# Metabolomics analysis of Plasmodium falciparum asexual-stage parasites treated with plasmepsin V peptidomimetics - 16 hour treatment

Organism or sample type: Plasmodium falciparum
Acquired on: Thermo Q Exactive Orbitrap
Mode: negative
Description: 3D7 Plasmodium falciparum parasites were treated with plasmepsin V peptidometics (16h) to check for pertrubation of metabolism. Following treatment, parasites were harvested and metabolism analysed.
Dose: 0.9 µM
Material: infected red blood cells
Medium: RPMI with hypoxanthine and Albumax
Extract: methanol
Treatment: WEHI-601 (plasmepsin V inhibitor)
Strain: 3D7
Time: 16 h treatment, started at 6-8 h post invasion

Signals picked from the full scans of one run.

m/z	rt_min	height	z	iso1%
365.038	10.38	4.3e6	1	11
915.599	10.38	2.3e6	-	-
625.120	10.38	8.9e5	-	-
427.039	10.38	4.9e5	-	-
344.059	10.38	4.3e5	-	-
691.432	10.41	1.1e6	1	24
299.066	10.42	7.8e6	-	-
916.602	10.42	1.4e6	-	-
689.430	10.44	8.1e6	-	-
261.068	10.44	1.6e6	-	-
237.052	10.44	9.8e5	-	-
581.155	10.44	4.9e5	-	-
343.056	10.45	3.7e6	-	-
779.239	10.45	7.2e5	-	-
448.180	10.45	4.1e5	-	-
303.063	10.47	2.2e6	-	-
603.137	10.47	1.7e6	1	23
277.084	10.47	1.6e6	-	-
387.046	10.47	4.4e5	-	-
300.070	10.48	8.0e5	-	-
463.260	10.48	4.6e5	-	-
136.007	10.48	4.0e5	-	-
237.091	10.50	3.9e8	1	9
259.073	10.50	3.9e7	1	10
475.190	10.50	2.4e7	1	20
497.172	10.50	2.0e7	1	20
299.092	10.50	8.8e6	1	12
519.154	10.50	5.3e6	1	18
690.433	10.50	3.2e6	-	-
257.058	10.50	7.4e5	-	-
93.973	10.50	6.1e5	-	-
1017.337	10.50	5.0e5	-	-
995.354	10.50	4.3e5	-	-
735.273	10.51	2.2e6	1	35
757.256	10.51	1.4e6	1	36
301.061	10.51	4.0e5	-	-
237.111	10.53	2.0e6	-	-
713.291	10.53	1.3e6	1	30
259.129	10.53	4.7e5	-	-
863.220	10.53	4.6e5	-	-
951.390	10.53	4.2e5	-	-
237.124	10.54	1.5e6	-	-
237.116	10.56	2.3e6	-	-
917.602	10.62	5.1e5	1	21
146.046	10.65	9.5e5	-	-
471.002	10.65	6.4e5	-	-
576.967	10.70	4.7e5	1	16
554.985	10.71	4.1e5	-	-
740.498	10.73	7.2e5	1	39
178.072	10.76	5.0e5	1	10
206.950	10.78	1.7e6	1	3
162.960	10.78	9.2e5	-	-
130.087	10.81	1.0e7	1	7
514.325	10.81	5.6e6	1	28
228.932	10.81	2.7e6	-	-
170.080	10.82	4.6e5	-	-
214.070	10.84	3.7e5	-	-
146.966	10.95	1.1e6	-	-
367.882	10.97	8.9e5	-	-
506.832	10.97	8.6e5	-	-
100.986	10.98	3.6e6	-	-
294.904	10.98	1.8e6	-	-
347.886	10.98	1.1e6	-	-
612.798	10.98	9.1e5	1	9
440.861	10.98	8.5e5	-	-
546.824	10.98	3.8e5	-	-
718.763	11.00	4.0e5	-	-
930.692	11.00	3.7e5	-	-
400.868	11.01	2.7e6	-	-
334.896	11.01	1.7e6	1	6
824.728	11.01	7.7e5	1	11
312.915	11.01	7.3e5	-	-
484.851	11.01	3.9e5	1	13
188.036	11.16	4.7e5	-	-
148.044	11.18	3.5e6	1	6
232.026	11.18	4.1e5	-	-
100.986	11.24	2.8e6	-	-
203.083	11.27	2.3e6	1	12
225.065	11.29	4.7e5	-	-
222.099	11.64	5.4e5	1	10
166.054	11.66	1.8e6	1	6
100.986	11.90	1.5e6	-	-
149.046	11.97	6.7e5	1	6
116.072	12.08	2.6e6	1	7
87.009	12.13	4.6e5	-	-
177.041	12.21	6.2e6	1	7
87.009	12.26	4.3e5	-	-
451.329	12.31	3.8e6	1	27
513.329	12.32	2.3e6	-	-
114.056	12.32	1.5e6	1	6
290.088	12.32	1.1e6	1	13
100.986	12.34	8.9e5	-	-
236.078	12.44	7.7e5	1	10
287.052	12.52	1.8e6	1	12
135.030	12.62	2.4e6	1	5
320.093	12.63	3.9e5	1	13
100.986	12.68	6.7e5	-	-
677.499	12.70	8.9e5	-	-
308.013	12.73	7.9e5	-	-
678.502	12.74	3.8e5	1	26
180.067	12.78	6.6e6	1	11
242.041	12.78	1.0e6	1	11
405.105	12.78	5.0e5	1	22
202.049	12.79	1.8e6	1	10
739.499	12.79	8.2e5	-	-
383.123	12.79	8.0e5	1	23
191.056	12.81	8.1e5	1	8
179.056	12.82	1.0e7	1	6
290.088	13.12	1.7e6	1	13
100.986	13.12	5.3e5	-	-
165.041	13.18	3.7e6	1	5
204.913	13.23	6.7e5	1	3
253.093	13.31	4.9e5	-	-
346.056	13.41	2.0e6	1	12
318.077	13.43	6.7e5	1	15
684.086	13.48	5.3e5	1	30
165.020	13.51	2.4e6	1	9
662.103	13.54	1.5e7	1	26
700.060	13.54	5.1e5	1	28
578.010	13.54	5.0e5	1	25
96.970	13.54	4.1e5	-	-
121.030	13.54	3.9e5	-	-
540.052	13.55	2.6e6	1	19
844.184	13.62	4.8e5	1	36
203.054	13.62	4.7e5	1	5
195.051	13.63	2.6e7	1	7
377.130	13.63	1.7e6	1	13
698.081	13.65	4.0e5	1	31
181.072	13.68	2.6e7	1	7
219.028	13.68	8.1e5	1	8
255.004	13.71	5.4e5	-	-
134.895	13.73	5.8e5	-	-
290.981	13.76	4.5e5	-	-
399.128	13.76	3.6e5	1	17
197.808	13.81	2.3e7	-	-
195.811	13.81	1.8e7	-	-
199.805	13.81	1.1e7	-	-
160.842	13.81	2.4e6	-	-
162.839	13.81	2.4e6	-	-
471.105	13.81	4.7e5	1	18
96.970	13.82	9.5e6	-	-
318.096	13.82	4.0e5	-	-
217.048	13.85	6.1e7	1	7
165.041	13.85	1.5e6	1	7
373.210	13.87	6.5e5	1	18
258.764	13.92	4.3e5	-	-
184.832	13.92	3.9e5	-	-
108.902	13.95	1.7e6	-	-
332.697	13.95	3.9e5	-	-
275.054	13.97	6.8e6	1	10
245.078	13.97	1.6e6	1	11
166.028	13.98	1.1e6	1	6
493.895	14.00	3.9e5	-	-
110.899	14.01	1.4e6	-	-
130.051	14.03	1.8e6	1	6
262.141	14.03	4.4e5	-	-
132.868	14.03	4.0e5	-	-
491.898	14.03	3.8e5	-	-
263.135	14.06	9.0e5	1	16
90.936	14.06	4.5e5	-	-
96.970	14.09	1.5e7	-	-
261.138	14.09	2.7e6	-	-
417.965	14.09	9.2e5	1	14
715.475	14.10	1.7e6	-	-
306.134	14.10	5.5e5	-	-
306.029	14.10	4.4e5	-	-
169.834	14.10	4.4e5	-	-
328.059	14.10	3.6e5	-	-
98.967	14.12	6.2e6	-	-
275.088	14.12	1.7e6	1	13
166.039	14.12	1.1e6	-	-
168.836	14.12	9.4e5	-	-
306.106	14.12	7.8e5	-	-
174.829	14.12	4.9e5	-	-
380.009	14.14	1.7e6	1	14
342.053	14.14	4.2e5	-	-
288.066	14.14	3.6e5	-	-
306.076	14.15	1.2e8	1	11
215.033	14.15	5.0e7	1	7
152.535	14.15	2.1e6	2	14
272.089	14.15	1.8e6	1	10
170.833	14.15	1.4e6	-	-
613.162	14.15	1.1e6	1	25
172.831	14.15	1.1e6	-	-
651.117	14.15	6.2e5	1	24
419.963	14.15	5.2e5	-	-
168.036	14.15	4.1e5	-	-
487.306	14.17	1.1e7	1	27
344.033	14.17	4.6e6	1	13
713.476	14.17	4.4e6	1	41
130.062	14.17	3.1e6	-	-
716.476	14.17	7.7e5	-	-
134.865	14.17	3.9e5	-	-
306.124	14.18	3.6e5	-	-
203.995	14.20	4.7e5	-	-
88.040	14.21	1.4e6	1	4
197.808	14.23	1.8e7	-	-
195.811	14.23	1.4e7	-	-
199.805	14.23	8.4e6	-	-
160.842	14.23	2.8e6	-	-
162.839	14.23	2.7e6	-	-
201.802	14.23	1.7e6	-	-
164.836	14.23	8.3e5	-	-
188.057	14.23	5.7e5	-	-
168.018	14.24	4.1e5	-	-
154.062	14.26	7.4e6	1	6
134.926	14.27	1.1e6	-	-
261.073	14.27	6.5e5	1	13
90.936	14.27	6.2e5	-	-
136.923	14.27	4.1e5	-	-
244.059	14.34	1.5e6	1	8
118.051	14.34	1.3e6	1	5
182.059	14.34	5.5e5	-	-
298.115	14.37	4.6e5	1	12
192.018	14.43	4.1e5	-	-
247.094	14.51	5.8e5	1	11
334.126	14.51	3.6e5	1	15
146.034	14.54	4.8e5	-	-
125.018	14.54	3.7e5	-	-
146.056	14.54	3.7e5	-	-
531.255	14.56	4.4e5	-	-
146.046	14.57	5.2e7	1	6
128.035	14.57	2.9e6	1	6
321.914	14.57	1.5e6	1	6
369.011	14.57	6.9e5	1	12
184.002	14.59	9.8e6	1	6
239.968	14.59	2.0e6	-	-
331.055	14.59	1.1e6	1	12
102.056	14.59	6.6e5	-	-
406.966	14.59	5.6e5	1	13
421.870	14.59	4.8e5	-	-
283.958	14.61	9.8e5	-	-
146.058	14.62	4.8e5	-	-
533.253	14.62	4.1e5	-	-
739.499	14.65	6.0e5	1	51
179.056	14.67	9.4e5	-	-
330.071	14.67	4.4e5	1	13
89.024	14.73	3.7e5	-	-
325.125	14.75	3.3e6	1	13
145.062	14.78	3.0e7	1	6
282.974	14.78	1.2e6	1	8
183.018	14.79	5.4e6	1	6
245.018	14.79	2.1e6	1	7
238.984	14.79	1.6e6	1	6
329.087	14.79	5.1e5	1	12
513.329	14.81	1.9e6	-	-
320.930	14.81	1.3e6	1	7
127.051	14.81	1.2e6	1	5
451.329	14.83	3.9e6	1	28
420.886	14.83	4.8e5	1	9
150.023	14.87	9.0e5	2	11
301.054	14.89	4.8e5	1	11
171.007	14.92	2.1e6	1	4
208.962	14.92	4.6e5	-	-
429.058	14.92	4.5e5	-	-
132.030	14.94	1.6e7	1	5
169.986	14.95	4.0e6	1	5
225.953	14.95	1.5e6	1	6
95.986	14.95	1.4e6	-	-
269.943	14.95	5.7e5	1	4
407.855	14.95	3.8e5	-	-
307.898	14.98	1.3e6	-	-
334.034	15.01	4.5e5	1	14
231.003	15.13	8.1e5	1	8
131.046	15.14	6.2e6	1	5
169.002	15.16	1.6e6	1	5
224.969	15.16	7.6e5	-	-
306.914	15.16	6.8e5	1	5
268.958	15.16	5.4e5	1	5
113.036	15.16	5.2e5	1	6
606.075	15.17	4.5e5	-	-
426.022	15.22	9.0e5	1	15
124.007	15.22	4.5e5	-	-
220.887	15.25	3.9e5	-	-
116.956	15.25	3.7e5	-	-
259.022	15.30	2.5e6	1	7
261.038	15.30	1.0e6	1	8
214.049	15.30	4.0e5	-	-
347.040	15.33	9.2e5	1	14
177.932	15.36	4.7e5	-	-
677.499	15.38	1.1e6	-	-
96.969	15.38	4.2e5	-	-
436.774	15.41	3.1e6	1	6
292.828	15.41	3.0e6	-	-
200.903	15.41	1.1e6	-	-
430.740	15.41	9.4e5	1	3
338.816	15.43	1.8e6	-	-
512.685	15.43	6.8e5	1	8
168.991	15.43	4.6e5	-	-
678.502	15.43	4.4e5	-	-
294.826	15.44	8.3e5	-	-
674.645	15.44	4.6e5	-	-
474.729	15.46	8.8e5	-	-
336.818	15.47	5.9e6	-	-
574.686	15.47	4.3e5	-	-
104.035	15.49	1.2e6	-	-
536.730	15.49	1.2e6	1	13
229.083	15.49	8.4e5	-	-
400.816	15.49	6.4e5	-	-
117.019	15.49	3.9e5	-	-
514.683	15.49	3.9e5	-	-
298.862	15.51	3.1e6	1	5
636.688	15.51	6.6e5	1	20
218.914	15.51	4.2e5	-	-
374.773	15.52	2.3e6	-	-
476.728	15.52	4.0e5	-	-
116.960	15.54	2.4e7	-	-
198.905	15.54	7.2e6	1	3
154.916	15.55	8.8e6	-	-
147.030	15.55	2.6e6	1	7
95.986	15.55	2.2e6	-	-
139.976	15.55	2.2e6	1	4
398.818	15.55	2.0e6	-	-
156.914	15.55	1.3e6	-	-
360.862	15.55	5.3e5	1	6
438.772	15.57	1.2e6	-	-
242.895	15.57	3.6e5	-	-
236.861	15.58	2.0e7	1	3
160.950	15.58	1.9e7	-	-
260.906	15.58	3.0e6	-	-
162.948	15.58	1.6e6	-	-
254.872	15.58	1.3e6	-	-
498.774	15.58	6.2e5	1	10
174.089	15.58	4.9e5	-	-
140.012	15.58	4.8e5	-	-
262.903	15.58	4.5e5	-	-
216.916	15.60	2.7e6	-	-
104.035	15.62	2.5e6	-	-
118.958	15.62	1.9e6	-	-
160.002	15.63	3.8e5	-	-
161.953	15.65	5.0e5	-	-
556.372	15.65	3.7e5	1	30
203.992	15.66	5.2e5	-	-
376.771	15.68	8.8e5	1	4
432.738	15.68	4.0e5	-	-
172.926	15.71	9.3e5	-	-
95.986	15.78	2.1e6	1	1
96.970	15.81	2.8e6	-	-
372.794	15.89	1.8e6	1	3
472.750	15.89	6.6e5	1	9
410.748	15.89	6.3e5	-	-
408.770	15.92	8.9e5	-	-
446.724	15.92	3.7e5	-	-
272.838	15.93	5.7e6	-	-
225.161	15.93	3.5e6	1	14
190.892	15.95	7.4e6	-	-
368.835	15.95	1.4e6	-	-
274.836	15.95	1.3e6	-	-
192.890	15.95	1.1e6	-	-
328.804	15.95	9.2e5	-	-
444.747	15.95	5.9e5	-	-
317.058	15.95	5.3e5	-	-
196.926	15.97	5.8e6	1	1
232.903	15.97	5.3e6	-	-
194.947	15.97	4.5e6	-	-
134.926	15.97	4.1e6	-	-
252.848	15.97	3.3e6	-	-
176.936	15.97	2.0e6	-	-
152.936	15.97	1.9e6	-	-
406.791	15.97	9.3e5	-	-
270.858	15.97	8.3e5	-	-
214.892	15.97	6.6e5	-	-
310.812	15.97	6.4e5	-	-
259.022	15.97	5.3e5	1	10
364.781	15.97	5.1e5	-	-
580.681	15.97	4.3e5	-	-
96.970	15.98	1.5e7	-	-
308.814	15.98	2.9e6	-	-
234.882	15.98	1.7e6	-	-
330.880	15.98	1.3e6	-	-
504.768	15.98	4.5e5	-	-
254.845	15.98	4.4e5	-	-
292.923	15.98	4.1e5	-	-
466.812	15.98	4.1e5	-	-
134.047	16.06	3.8e5	-	-
445.053	16.09	4.3e5	1	15
95.986	16.11	1.5e6	1	1
145.014	16.16	2.1e6	1	7
133.014	16.48	1.9e7	1	5
115.004	16.48	1.0e6	1	5
565.048	16.61	1.2e6	1	17
96.970	16.66	1.0e6	-	-
259.023	16.94	1.6e6	1	8
179.056	17.00	2.8e6	1	7
505.989	17.22	4.4e5	1	14
175.036	17.24	7.4e5	1	6
241.012	17.30	3.9e5	1	7
338.067	17.32	6.6e5	1	12
96.970	17.32	6.5e5	-	-
611.147	17.38	3.1e6	1	25
305.069	17.38	5.5e5	2	26
649.102	17.40	4.8e5	1	27
514.328	17.45	8.8e5	1	28
487.306	17.45	5.2e5	1	31
96.970	17.47	6.4e5	-	-
184.986	17.48	1.1e6	1	4
96.970	17.82	6.5e5	-	-
96.970	17.89	6.8e5	-	-
96.960	18.17	4.6e5	-	-
166.975	18.19	7.6e5	1	4
